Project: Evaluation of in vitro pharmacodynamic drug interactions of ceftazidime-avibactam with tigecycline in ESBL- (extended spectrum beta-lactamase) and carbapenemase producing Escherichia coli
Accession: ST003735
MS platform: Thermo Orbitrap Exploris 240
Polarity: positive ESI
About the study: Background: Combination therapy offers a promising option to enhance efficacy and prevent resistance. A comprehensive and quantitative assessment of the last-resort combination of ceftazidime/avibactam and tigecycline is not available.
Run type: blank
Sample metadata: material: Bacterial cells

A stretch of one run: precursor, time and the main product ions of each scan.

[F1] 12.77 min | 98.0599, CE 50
70.065|999
98.060|499

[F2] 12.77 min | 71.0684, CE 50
46.935|60
47.125|61
71.068|999

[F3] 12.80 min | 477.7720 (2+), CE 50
108.732|167
112.250|176
137.405|169
228.407|999
248.418|183
373.019|168
520.125|165
866.646|172

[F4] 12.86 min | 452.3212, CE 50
50.546|241
59.260|230
59.730|205
77.251|222
102.264|200
170.553|243
228.424|999

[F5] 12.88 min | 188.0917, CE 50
44.050|480
57.799|523
65.847|485
79.279|575
86.004|500
96.081|999

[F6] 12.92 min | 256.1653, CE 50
55.071|345
72.081|373
84.081|626
112.076|749
127.087|582
211.145|999
228.171|429

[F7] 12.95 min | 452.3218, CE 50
55.111|177
76.632|186
79.674|205
139.471|173
178.853|212
213.691|170
228.428|999
280.743|196

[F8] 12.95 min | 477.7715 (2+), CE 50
108.828|344
118.692|372
213.728|327
228.404|968
228.434|999
397.743|533
773.299|411

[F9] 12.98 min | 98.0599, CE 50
70.065|999
98.060|358

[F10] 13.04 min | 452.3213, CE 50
50.745|209
64.770|167
69.503|147
69.730|163
77.272|173
89.059|165
89.752|154
228.417|999
426.789|219

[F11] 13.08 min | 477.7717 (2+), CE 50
124.141|367
170.025|400
224.315|409
228.427|999
342.045|383
897.875|483

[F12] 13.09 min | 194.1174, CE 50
52.070|227
107.050|256
135.044|999
148.112|287
194.115|297

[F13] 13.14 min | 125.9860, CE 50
41.979|605
51.056|536
70.065|846
84.959|999

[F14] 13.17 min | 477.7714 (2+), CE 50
228.402|999
228.435|727
652.131|294

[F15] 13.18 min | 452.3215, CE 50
86.045|302
120.993|318
171.525|310
228.412|999
234.163|351

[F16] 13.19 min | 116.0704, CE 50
70.065|999
116.071|212

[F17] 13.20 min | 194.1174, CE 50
58.065|376
135.044|999
148.111|333
194.118|353

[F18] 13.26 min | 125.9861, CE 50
70.065|622
73.060|450
84.960|999
98.060|821

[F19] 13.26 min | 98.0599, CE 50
70.065|999
98.060|399

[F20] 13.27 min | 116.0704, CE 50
70.065|999
116.071|219

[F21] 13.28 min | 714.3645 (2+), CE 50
150.181|307
227.849|327
228.413|999
1094.296|339
1303.116|324

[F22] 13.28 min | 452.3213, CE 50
89.060|999
155.070|829
208.252|825
259.326|769

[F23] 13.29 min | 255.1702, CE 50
80.025|521
84.081|793
86.096|999
112.113|416
127.126|369
164.970|395
182.869|430

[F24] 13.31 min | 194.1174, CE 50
58.065|351
77.256|304
135.044|999
148.114|304

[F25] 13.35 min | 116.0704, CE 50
70.065|999
116.071|224

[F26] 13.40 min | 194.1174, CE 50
85.048|249
103.994|212
107.049|315
135.045|999
194.117|336

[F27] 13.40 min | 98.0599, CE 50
70.065|999
98.060|610

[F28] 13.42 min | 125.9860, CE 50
49.912|473
64.004|451
70.065|961
84.960|999
108.044|525

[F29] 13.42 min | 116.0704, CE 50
70.065|999
116.071|218

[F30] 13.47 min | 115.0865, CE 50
70.065|999
115.086|119

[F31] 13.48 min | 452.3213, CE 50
83.109|481
113.551|416
228.428|999
236.044|425
366.142|488

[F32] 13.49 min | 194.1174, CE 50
58.065|383
107.049|332
133.140|311
135.044|999

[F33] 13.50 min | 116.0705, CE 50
70.065|999
116.070|210

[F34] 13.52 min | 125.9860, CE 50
44.021|434
84.960|999
98.060|660
108.071|470

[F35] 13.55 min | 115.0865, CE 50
70.065|999
115.087|82

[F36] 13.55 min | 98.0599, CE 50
70.065|999
98.060|375

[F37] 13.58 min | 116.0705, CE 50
70.065|999
116.071|215

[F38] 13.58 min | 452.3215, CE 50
57.080|361
89.060|659
120.672|350
172.690|347
228.400|963
228.431|999
444.009|382

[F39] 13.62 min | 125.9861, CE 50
44.008|445
70.065|788
84.960|999
98.060|458

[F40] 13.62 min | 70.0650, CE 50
43.054|10
70.065|999

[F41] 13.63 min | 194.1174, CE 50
58.065|461
107.049|300
135.045|999
148.112|297

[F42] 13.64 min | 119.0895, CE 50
41.368|296
43.940|326
49.212|336
61.859|291
63.160|297
73.084|999
79.768|319
91.055|416
97.351|294
97.773|319

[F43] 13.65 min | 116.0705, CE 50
70.065|999
116.071|210

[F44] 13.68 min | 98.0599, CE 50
70.065|999
98.060|464

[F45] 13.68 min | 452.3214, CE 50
55.587|333
60.286|308
60.472|270
65.785|278
72.512|304
88.979|264
228.412|999

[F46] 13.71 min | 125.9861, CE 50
70.065|821
73.894|541
84.960|999

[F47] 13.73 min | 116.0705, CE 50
70.065|999
116.071|210

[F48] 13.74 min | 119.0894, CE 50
73.084|999
73.516|461
81.588|444
100.491|474

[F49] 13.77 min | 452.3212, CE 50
66.776|311
72.935|280
137.262|270
137.277|320
140.647|324
228.420|999
306.276|283
330.550|313

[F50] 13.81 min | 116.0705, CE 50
70.065|999
116.071|210

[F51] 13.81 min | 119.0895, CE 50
41.564|336
45.791|257
57.784|306
73.084|999
79.942|254
119.091|257

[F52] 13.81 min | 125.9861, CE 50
70.065|999
75.068|584
84.960|714

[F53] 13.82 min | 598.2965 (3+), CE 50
173.433|137
228.426|999
552.677|204
1664.018|189

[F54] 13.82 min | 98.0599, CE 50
70.065|999
98.060|576

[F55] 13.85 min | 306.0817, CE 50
53.436|129
55.192|134
57.391|133
84.045|184
112.137|143
228.418|999
235.856|120

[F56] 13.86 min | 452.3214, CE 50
70.309|169
94.791|194
141.034|185
228.423|999
289.996|178

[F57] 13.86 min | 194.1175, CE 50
110.068|258
135.044|999
145.151|276
194.117|285

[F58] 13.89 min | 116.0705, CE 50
70.065|999
116.071|216

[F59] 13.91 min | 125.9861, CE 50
70.065|999
84.960|674
103.008|520
109.075|555

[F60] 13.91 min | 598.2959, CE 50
70.065|999
118.134|380
230.947|494
235.122|472
464.538|420

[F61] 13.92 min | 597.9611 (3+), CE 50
221.993|339
228.408|999
228.434|430
269.811|380
291.993|429
307.102|431

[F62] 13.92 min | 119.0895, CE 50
58.119|433
58.131|442
73.084|999
80.517|531

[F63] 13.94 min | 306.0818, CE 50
110.390|266
111.498|322
126.055|285
154.499|258
167.085|246
198.957|271
228.400|896
228.432|999

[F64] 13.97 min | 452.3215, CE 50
93.836|218
155.071|288
203.540|225
228.399|487
228.429|999

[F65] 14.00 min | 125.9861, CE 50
48.775|514
70.065|999
76.342|583
117.317|516

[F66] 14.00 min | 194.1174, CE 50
57.066|286
88.092|267
107.049|363
135.044|999
136.986|263

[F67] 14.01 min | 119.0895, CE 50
69.106|237
72.081|286
73.084|999

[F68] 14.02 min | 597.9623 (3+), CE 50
170.462|347
171.238|420
182.795|326
228.422|999
550.034|414
888.108|446

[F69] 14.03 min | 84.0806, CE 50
56.049|215
84.081|999

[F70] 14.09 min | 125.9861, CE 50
70.065|999
84.960|935
90.932|588

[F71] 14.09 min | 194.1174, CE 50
49.943|376
58.065|417
107.049|508
135.044|999

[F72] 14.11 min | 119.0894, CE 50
73.084|999

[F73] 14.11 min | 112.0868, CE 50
70.065|383
84.081|405
95.060|999
112.087|761

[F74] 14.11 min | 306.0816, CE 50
51.007|895
84.045|798
85.029|999
104.992|817
186.153|846
239.033|945
270.896|916
